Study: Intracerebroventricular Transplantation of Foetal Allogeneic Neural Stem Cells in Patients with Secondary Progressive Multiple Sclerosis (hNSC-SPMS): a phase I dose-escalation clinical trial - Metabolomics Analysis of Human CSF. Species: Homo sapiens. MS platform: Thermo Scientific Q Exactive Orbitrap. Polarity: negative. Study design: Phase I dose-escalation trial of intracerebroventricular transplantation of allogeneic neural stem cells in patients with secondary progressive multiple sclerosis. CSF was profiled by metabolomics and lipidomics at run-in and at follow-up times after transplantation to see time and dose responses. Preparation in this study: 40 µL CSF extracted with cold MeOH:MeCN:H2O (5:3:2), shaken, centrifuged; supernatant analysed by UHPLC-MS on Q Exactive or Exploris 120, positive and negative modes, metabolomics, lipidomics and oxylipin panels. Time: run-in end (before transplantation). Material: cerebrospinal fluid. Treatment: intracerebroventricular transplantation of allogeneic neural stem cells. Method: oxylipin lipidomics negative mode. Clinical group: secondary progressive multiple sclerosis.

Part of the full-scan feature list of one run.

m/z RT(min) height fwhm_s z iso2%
148.0507 0.38 3.4e5 15 - -
288.9369 0.54 1.1e6 3 - -
244.9641 0.55 9.8e5 3 1 30
304.9089 0.55 4.5e5 3 1 28
386.9398 0.55 7.4e5 3 1 42
272.9593 0.56 4.8e6 3 1 27
130.9826 0.56 1.9e6 4 1 14
275.9063 0.56 6.1e5 4 1 15
156.9985 0.56 5.9e5 4 1 14
270.9801 0.56 4.4e5 3 1 24
158.9776 0.57 5.0e6 5 1 14
159.9784 0.57 6.0e5 6 1 5
408.9341 0.58 5.8e5 1 1 31
476.9215 0.58 4.1e5 1 1 -
226.9656 0.59 4.2e6 3 1 14
294.9534 0.59 3.4e6 3 1 13
326.9034 0.59 3.4e5 2 - -
292.9869 0.59 3.2e5 3 - -
362.9410 0.60 4.8e6 2 1 13
430.9282 0.60 1.5e6 2 1 13
498.9159 0.60 1.4e6 2 1 14
770.8660 0.60 7.9e5 2 1 17
394.8907 0.60 6.1e5 2 - -
397.8888 0.60 3.7e5 2 - -
360.9742 0.60 3.5e5 2 - -
588.8977 0.60 1.2e7 2 1 4
656.8853 0.60 7.2e6 2 1 5
724.8729 0.60 6.0e6 1 1 5
792.8605 0.60 4.4e6 1 1 5
566.9032 0.60 1.6e6 2 1 14
634.8908 0.60 1.4e6 2 1 15
702.8785 0.60 9.8e5 2 1 17
316.9478 0.61 1.7e7 2 1 2
248.9603 0.61 1.7e7 2 1 2
112.9843 0.61 1.3e7 2 1 1
520.9101 0.61 1.2e7 2 1 4
452.9228 0.61 1.2e7 2 1 3
384.9354 0.61 1.2e7 2 1 -
180.9722 0.61 4.5e6 2 - -
758.8670 0.61 7.0e5 1 - -
604.8718 0.61 5.8e5 1 - -
672.8593 0.61 4.3e5 1 - -
536.8842 0.61 4.3e5 1 - -
740.8469 0.61 4.1e5 1 - -
468.8964 0.61 3.5e5 1 - -
578.8689 0.61 2.9e6 1 - -
510.8813 0.61 2.8e6 1 - -
374.9065 0.61 2.3e6 1 - -
442.8939 0.61 2.3e6 1 - -
646.8565 0.61 2.1e6 1 - -
648.8537 0.61 7.6e5 1 - -
444.8908 0.61 7.4e5 1 - -
376.9035 0.61 6.8e5 1 - -
238.9315 0.62 4.2e6 2 - -
306.9192 0.62 4.0e6 1 - -
364.8777 0.62 1.8e6 2 - -
240.9285 0.62 1.4e6 2 - -
308.9163 0.62 1.2e6 1 - -
500.8529 0.62 1.2e6 1 - -
432.8652 0.62 1.2e6 1 - -
490.8239 0.62 1.0e6 1 - -
366.8746 0.62 9.9e5 2 - -
492.8212 0.62 9.6e5 2 - -
558.8113 0.62 8.7e5 1 - -
560.8083 0.62 8.2e5 1 - -
502.8499 0.62 7.6e5 1 - -
352.9121 0.62 7.5e5 1 - -
434.8625 0.62 7.2e5 1 - -
284.9247 0.62 6.9e5 3 - -
686.7549 0.62 5.5e5 1 - -
296.8903 0.62 4.3e6 2 - -
228.9026 0.62 2.9e6 2 - -
298.8874 0.62 2.7e6 2 - -
230.8996 0.62 2.0e6 2 - -
170.9433 0.62 1.3e6 3 - -
356.8461 0.62 1.0e6 2 - -
424.8337 0.62 8.1e5 2 - -
300.8845 0.62 4.6e5 2 - -
342.8833 0.62 4.3e5 2 - -
358.8431 0.62 3.9e5 2 - -
172.9404 0.62 3.7e5 2 - -
540.7508 0.63 9.3e5 2 - -
538.7537 0.63 5.9e5 2 - -
234.8590 0.63 5.4e5 4 - -
596.7126 0.63 4.4e5 2 - -
484.7892 0.63 4.3e5 2 - -
416.8018 0.63 4.2e5 2 - -
244.8880 0.63 4.0e5 2 - -
236.8561 0.63 3.9e5 5 - -
232.8968 0.63 3.2e5 2 - -
102.9554 0.63 3.9e6 3 - -
354.8491 0.63 1.1e6 2 - -
216.9368 0.63 1.0e6 3 - -
414.8046 0.63 9.1e5 2 - -
598.7096 0.63 9.0e5 2 - -
600.7067 0.63 6.9e5 2 - -
412.8077 0.63 6.7e5 2 - -
542.7479 0.63 5.8e5 2 - -
656.6685 0.63 5.6e5 2 - -
658.6655 0.63 5.4e5 2 - -
272.9589 0.63 4.9e5 2 1 26
270.9923 0.63 3.7e5 2 - -
716.6243 0.63 3.6e5 2 - -
340.9165 0.63 3.5e5 2 - -
286.8616 0.64 5.9e6 3 - -
288.8587 0.64 5.8e6 3 1 31
218.8736 0.64 3.9e6 5 - -
220.8707 0.64 3.5e6 6 - -
157.0108 0.64 2.3e6 3 - -
346.8172 0.64 1.9e6 3 - -
104.9525 0.64 1.5e6 3 - -
148.9487 0.64 1.5e6 4 - -
472.7633 0.64 1.5e6 3 - -
160.9144 0.64 1.4e6 6 - -
530.7219 0.64 1.4e6 2 - -
344.8202 0.64 1.3e6 3 - -
590.6778 0.64 1.2e6 3 - -
588.6808 0.64 1.2e6 2 - -
225.0612 0.64 1.2e6 3 - -
222.8677 0.64 1.2e6 6 - -
532.7190 0.64 1.1e6 2 - -
474.7604 0.64 9.8e5 2 - -
470.7662 0.64 9.7e5 2 - -
348.8142 0.64 8.8e5 3 - -
162.9115 0.64 8.8e5 6 - -
406.7728 0.64 8.3e5 4 - -
648.6367 0.64 7.1e5 3 - -
592.6748 0.64 6.9e5 2 - -
528.7248 0.64 6.7e5 3 - -
332.8849 0.64 6.6e5 3 - -
646.6397 0.64 6.5e5 3 - -
330.8878 0.64 6.1e5 7 - -
586.6836 0.64 5.5e5 2 - -
650.6333 0.64 4.5e5 3 - -
534.7159 0.64 4.4e5 2 - -
584.6429 0.64 4.2e5 6 - -
706.5954 0.64 4.1e5 2 - -
274.8960 0.64 3.4e5 2 - -
476.7573 0.64 3.3e5 2 - -
213.0488 0.64 3.3e5 2 - -
272.9292 0.64 3.2e5 3 - -
462.7346 0.65 2.2e6 6 - -
580.6489 0.65 1.9e6 4 - -
520.6930 0.65 1.8e6 4 - -
522.6900 0.65 1.8e6 4 - -
464.7314 0.65 1.8e6 4 - -
578.6518 0.65 1.7e6 4 - -
282.8239 0.65 1.3e6 6 - -
404.7758 0.65 1.2e6 4 - -
460.7376 0.65 1.1e6 6 - -
582.6459 0.65 1.1e6 4 - -
524.6870 0.65 8.9e5 5 - -
518.6958 0.65 8.3e5 4 - -
466.7284 0.65 8.1e5 3 - -
402.7787 0.65 7.6e5 3 - -
640.6045 0.65 6.9e5 5 - -
150.9459 0.65 6.7e5 5 - -
636.6108 0.65 6.4e5 4 - -
576.6546 0.65 6.4e5 4 - -
696.5665 0.65 5.6e5 4 - -
181.0709 0.65 5.6e5 3 - -
113.0231 0.65 4.6e5 3 - -
156.9983 0.65 3.5e5 3 - -
642.6010 0.65 3.3e5 3 - -
526.6839 0.65 3.3e5 4 - -
694.5702 0.65 3.2e5 5 - -
278.8297 0.65 1.2e7 6 1 48
276.8326 0.65 9.1e6 6 1 -
334.7914 0.65 1.7e6 6 - -
638.6076 0.65 8.6e5 5 - -
336.7885 0.66 2.7e6 6 - -
338.7853 0.66 1.8e6 6 - -
340.7824 0.66 6.1e5 6 - -
205.0169 0.66 5.5e5 7 - -
698.5635 0.66 4.3e5 5 - -
528.6339 0.66 3.6e5 4 - -
576.6113 0.66 3.5e5 5 - -
454.7028 0.66 3.6e6 5 - -
570.6200 0.66 3.0e6 5 - -
510.6641 0.66 2.8e6 5 - -
568.6229 0.66 2.4e6 5 - -
572.6171 0.66 2.2e6 5 - -
514.6582 0.66 1.9e6 5 - -
450.7086 0.66 1.7e6 5 - -
574.6142 0.66 1.1e6 5 - -
626.5817 0.66 8.1e5 5 1 -
378.8935 0.66 4.0e5 7 - -
746.4943 0.66 3.9e5 5 - -
470.6754 0.66 3.7e5 5 - -
434.8547 0.66 3.6e5 5 - -
496.8077 0.66 3.6e5 6 - -
588.5913 0.66 3.3e5 5 - -
744.4982 0.66 3.2e5 5 - -
452.7057 0.67 3.5e6 5 - -
456.6998 0.67 1.8e6 5 - -
394.7469 0.67 1.7e6 5 - -
628.5788 0.67 1.5e6 5 1 77
508.6669 0.67 1.2e6 5 - -
686.5379 0.67 9.2e5 5 1 93
566.6257 0.67 8.9e5 5 - -
